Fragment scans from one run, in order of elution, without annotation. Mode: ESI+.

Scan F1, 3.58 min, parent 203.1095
over 33%: 203.1105
8 to 33%: 186.1047 199.0094 139.0730 109.1011 133.9645 77.0097 116.9882 193.9140 144.0718 175.1435 121.0306
up to 8%: 121.9631 158.0073 162.0115 154.9672 120.0758 139.9977 161.1048 178.9671

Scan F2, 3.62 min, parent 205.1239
over 33%: 205.1262 183.0270
8 to 33%: 160.0631 103.0159 158.9769 177.0153
up to 8%: 121.1021 158.9660

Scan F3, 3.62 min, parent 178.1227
over 33%: 178.1248
8 to 33%: 119.0480
up to 8%: 134.8889 171.0313 109.0966 95.1114 91.0529

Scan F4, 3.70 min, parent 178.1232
over 33%: 178.1252
8 to 33%: 119.0450 98.9737 119.0868
up to 8%: 118.0848 158.9675 120.9670

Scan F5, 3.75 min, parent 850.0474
over 33%: 808.0006 850.0460
8 to 33%: 809.0031
up to 8%: 675.9755 299.9243 655.9726 246.9192 584.9900 693.9910 275.0953 743.9040 465.7356 147.1127 460.9867 431.9505 543.9072 733.3347 807.5260 277.9244 755.0650 350.2157 755.6997

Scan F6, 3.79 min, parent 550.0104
over 33%: 526.9929 133.9707
8 to 33%: 527.4810 473.2329 537.5042 200.9521 525.9857 284.9140 471.9906 519.0158 527.9871 321.0010 327.0696 266.9510 439.8065 538.9989 192.0178 223.9449 541.0221 240.0838 353.4164 286.7852

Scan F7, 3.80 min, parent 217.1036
over 33%: 217.1035
8 to 33%: 155.9732 195.1453 116.9601 177.0172 154.1234
up to 8%: 173.9862 150.9713 198.0832 132.9577

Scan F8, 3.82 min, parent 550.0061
over 33%: 526.9929
8 to 33%: 133.9698 528.0142 389.0334 414.1277 198.8637 526.1288 149.9888 337.2037 115.9650 453.9154 453.9504 200.0251 310.8746 503.9831 193.0836 247.9285 385.0215 393.0456 450.2606 527.5007 536.0112

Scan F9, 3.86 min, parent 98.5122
over 33%: 87.0045 90.9494
8 to 33%: 86.0072 96.0051

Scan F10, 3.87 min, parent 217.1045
over 33%: 217.1035
8 to 33%: 98.9751 180.0997
up to 8%: 158.0844 175.9567 155.0123 155.9729 192.9894 132.9558 84.8921 211.0011 202.0238 116.9849 129.9723 113.9621

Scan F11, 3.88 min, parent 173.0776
over 33%: 173.0780
8 to 33%: 131.9265
up to 8%: 167.9512 149.9419 132.0052 144.0565 143.9946 105.0320 126.9613 166.1021 139.0136 155.9698

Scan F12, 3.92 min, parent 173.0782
over 33%: 173.0780
8 to 33%: 149.9401 150.0168
up to 8%: 131.9262 139.0219 88.0470 164.0130 168.0265 171.0594 148.9979 151.9357 167.9503 149.9872 99.0036 115.0966

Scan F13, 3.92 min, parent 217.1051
over 33%: 217.1044
8 to 33%: 166.0288 167.0411
up to 8%: 142.9528 174.9557 121.0076 163.0028 173.9874 176.9469 82.0235 84.9576 199.1270 210.9917

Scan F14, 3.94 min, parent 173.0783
over 33%: 173.0789
8 to 33%: 149.9406 150.0146 155.9746
up to 8%: 116.0025 131.9300 171.0591 118.9836 87.0379 139.0884 169.9950

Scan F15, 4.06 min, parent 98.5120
over 33%: 87.0031 96.0099
8 to 33%: 95.0135 86.9549

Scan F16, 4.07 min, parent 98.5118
over 33%: 96.0092 87.0041 79.0180
8 to 33%: 86.9909

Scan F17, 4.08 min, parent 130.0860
over 33%: 130.0851
8 to 33%: 86.0953

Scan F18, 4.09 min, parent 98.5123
over 33%: 96.0083 87.0040
8 to 33%: 97.0100

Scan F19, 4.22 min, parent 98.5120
over 33%: 96.0081
8 to 33%: 96.9285 87.0042

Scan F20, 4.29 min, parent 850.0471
over 33%: 808.0024 850.0507
8 to 33%: 809.0071
up to 8%: 245.9338 120.0822 543.9711 136.0754 675.9827 129.0999 471.9701 132.0766 319.9324 807.8954 175.9836 183.0971 655.9855 676.9794 740.8745 141.0666 327.2462 583.9861 804.1492

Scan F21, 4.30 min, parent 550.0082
over 33%: 526.9955 115.9609
8 to 33%: 403.6795 133.9684 259.9332 184.9493 89.0616 95.0089 454.9264 166.0210 319.9379 506.1386 212.0630 370.9929 528.4963 433.9322 531.5134 357.9044 116.9609 262.1065 537.9955 538.5111

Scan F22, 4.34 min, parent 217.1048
over 33%: 217.1042
8 to 33%: 173.9874 135.0026
up to 8%: 158.0205 156.0433 176.0245 164.0654 173.1138 155.9745 151.0230 152.9753 132.9540 162.0894

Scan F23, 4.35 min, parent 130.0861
over 33%: 130.0873
8 to 33%: 113.0587 84.0437 84.0821
up to 8%: 102.0948

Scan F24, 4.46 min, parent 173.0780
over 33%: 173.0779
8 to 33%: 167.9525 149.9501 150.9676
up to 8%: 121.0075 132.0963 150.0116 109.1022 126.9707 131.9318 132.9307 155.0492 155.9697

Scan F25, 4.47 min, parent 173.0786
over 33%: 173.0795
8 to 33%: 150.0157 131.9281
up to 8%: 137.0524 111.9846 132.0049 149.9374 125.9627 132.8919 150.9621 130.0868 142.9545 153.9810 155.9730 167.0125

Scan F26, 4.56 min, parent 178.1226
over 33%: 178.1238
8 to 33%: 119.0487 120.0536 154.9932
up to 8%: 161.1253

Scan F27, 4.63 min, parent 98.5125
over 33%: 96.0093 87.0043
8 to 33%: 92.9521

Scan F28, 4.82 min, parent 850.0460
over 33%: 807.9981 850.0581
8 to 33%: 809.0089 675.9798 120.0783 271.9553 130.1074
up to 8%: 807.9366 752.0303 831.6891 848.1039 426.4814 790.3475 807.7963 846.4437 622.4451 328.9742 137.0797 378.9517 543.9591 451.9497 161.0209

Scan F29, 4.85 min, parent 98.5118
over 33%: 96.0084 87.0034
8 to 33%: 87.0314 87.1101

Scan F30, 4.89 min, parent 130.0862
over 33%: 130.0875
up to 8%: 84.0801 92.0315 112.0703 113.0608 111.9719

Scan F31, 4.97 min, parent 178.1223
over 33%: 178.1237
8 to 33%: 119.0495 151.0699 98.9736 153.0021
up to 8%: 134.9940 175.9829

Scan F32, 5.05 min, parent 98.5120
over 33%: 96.0125
8 to 33%: 86.0062 86.9548 87.0182 96.1073

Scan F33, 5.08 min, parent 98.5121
over 33%: 98.5120 96.0100 87.0045

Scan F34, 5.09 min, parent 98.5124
over 33%: 87.0035 96.0089

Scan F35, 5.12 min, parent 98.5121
over 33%: 87.0036
8 to 33%: 96.0092 95.9748 90.9483

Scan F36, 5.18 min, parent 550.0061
over 33%: 526.9976
8 to 33%: 508.4985 502.0224 318.9285 262.0071 519.5078 180.0613 247.9348 283.0878 115.9586 160.0860 518.0450 545.9534 538.5370 247.0962 470.7927 523.3416 525.9839 483.4771 117.9533 358.9629 378.8811

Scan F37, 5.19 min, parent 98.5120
over 33%: 87.0038 90.0107
8 to 33%: 96.0081

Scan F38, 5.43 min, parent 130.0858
over 33%: 130.0861
up to 8%: 87.0448

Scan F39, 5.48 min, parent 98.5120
over 33%: 87.0053 96.0092 88.0095
8 to 33%: 95.0112

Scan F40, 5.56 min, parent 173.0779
over 33%: 173.0789
8 to 33%: 131.9275 149.0096 150.9680
up to 8%: 168.9531 131.9065 113.0838 130.0960 149.9386 150.0175 111.9815 141.9519 148.9758 132.0000

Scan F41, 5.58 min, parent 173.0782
over 33%: 173.0782
8 to 33%: 131.9308 154.0307 123.0671 150.0147
up to 8%: 116.0704 134.9807 139.0182 127.1169 167.9498 155.9762

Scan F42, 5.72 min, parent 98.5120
over 33%: 96.0097 87.0049
8 to 33%: 90.9527 86.0062 77.9980

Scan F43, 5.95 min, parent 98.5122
over 33%: 96.0092 87.0027
8 to 33%: 88.0184

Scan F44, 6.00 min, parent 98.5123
over 33%: 96.0110 97.0096
8 to 33%: 88.0033 87.0038 95.0104

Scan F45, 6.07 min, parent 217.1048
over 33%: 217.1047
8 to 33%: 150.9686
up to 8%: 151.9445 195.0155 173.0625 167.9515 193.9991 132.9481 173.9836 169.0638 115.9596 98.9739 193.0060

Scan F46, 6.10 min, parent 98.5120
over 33%: 96.0092 87.0038
8 to 33%: 86.0057
up to 8%: 96.0381

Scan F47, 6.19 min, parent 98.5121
over 33%: 96.0087
8 to 33%: 87.0047 95.0096

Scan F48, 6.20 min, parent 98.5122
over 33%: 87.0058 96.0101
8 to 33%: 86.0071 90.9431 89.9434

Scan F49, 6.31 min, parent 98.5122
over 33%: 87.0044 96.0099 95.0107
8 to 33%: 90.9491 88.0162

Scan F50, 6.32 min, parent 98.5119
over 33%: 96.0085 87.0048 89.9864

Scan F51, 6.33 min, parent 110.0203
over 33%: 87.0040 96.0084
8 to 33%: 98.0127 86.0107 88.0076 97.0056 106.0120
up to 8%: 95.0094 99.9490

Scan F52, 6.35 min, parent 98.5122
over 33%: 96.0099 95.0129
8 to 33%: 87.0044

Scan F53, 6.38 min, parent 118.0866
over 33%: 118.0865
8 to 33%: 116.9719
up to 8%: 118.1178 117.0730

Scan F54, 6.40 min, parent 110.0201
over 33%: 96.0101 87.0054 99.0139
8 to 33%: 98.0155 97.0269
up to 8%: 90.9026

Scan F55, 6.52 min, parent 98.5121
over 33%: 96.0099 87.0042
8 to 33%: 88.0245

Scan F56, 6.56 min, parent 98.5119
over 33%: 87.0035 88.0216 96.0119 90.9487

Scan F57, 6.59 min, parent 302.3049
over 33%: 302.3005
8 to 33%: 119.0870 267.2322 199.1659 170.0837
up to 8%: 156.0432 284.2862 177.1094 169.0191 260.0184 261.0307 243.0901 262.9323 142.0148 213.1471 267.1357 117.9778 274.8896 148.9121

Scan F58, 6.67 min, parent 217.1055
over 33%: 217.1017
8 to 33%: 151.9363 111.9850 192.9922 97.9944 151.9706 212.9427 150.9728 98.9673 138.0989 111.0427
up to 8%: 210.9929 181.0047

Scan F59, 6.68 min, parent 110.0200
over 33%: 87.0041 96.0098 99.0137 77.9983 105.0137
8 to 33%: 107.0220 106.0138 110.0202 98.0097 88.9525 96.9155

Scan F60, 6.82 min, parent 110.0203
over 33%: 87.0047 96.0105
8 to 33%: 77.9979 97.0102 106.0154 99.0121 79.0213 105.0140 88.0237

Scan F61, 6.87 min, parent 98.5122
over 33%: 96.0085 87.0077
8 to 33%: 97.0121 88.9503

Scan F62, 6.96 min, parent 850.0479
over 33%: 808.0042
8 to 33%: 850.0480 808.9924 807.9429
up to 8%: 675.9732 543.9559 798.5985 553.8981 431.9423 187.1100 563.9662 523.9703 805.4243 832.9338 144.0692 243.9464 256.1732 296.1309 360.1656 504.9774 198.0949 511.0087

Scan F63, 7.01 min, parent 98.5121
over 33%: 96.0114 87.0049 88.0045

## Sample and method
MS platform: maXis
Run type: blank
Project: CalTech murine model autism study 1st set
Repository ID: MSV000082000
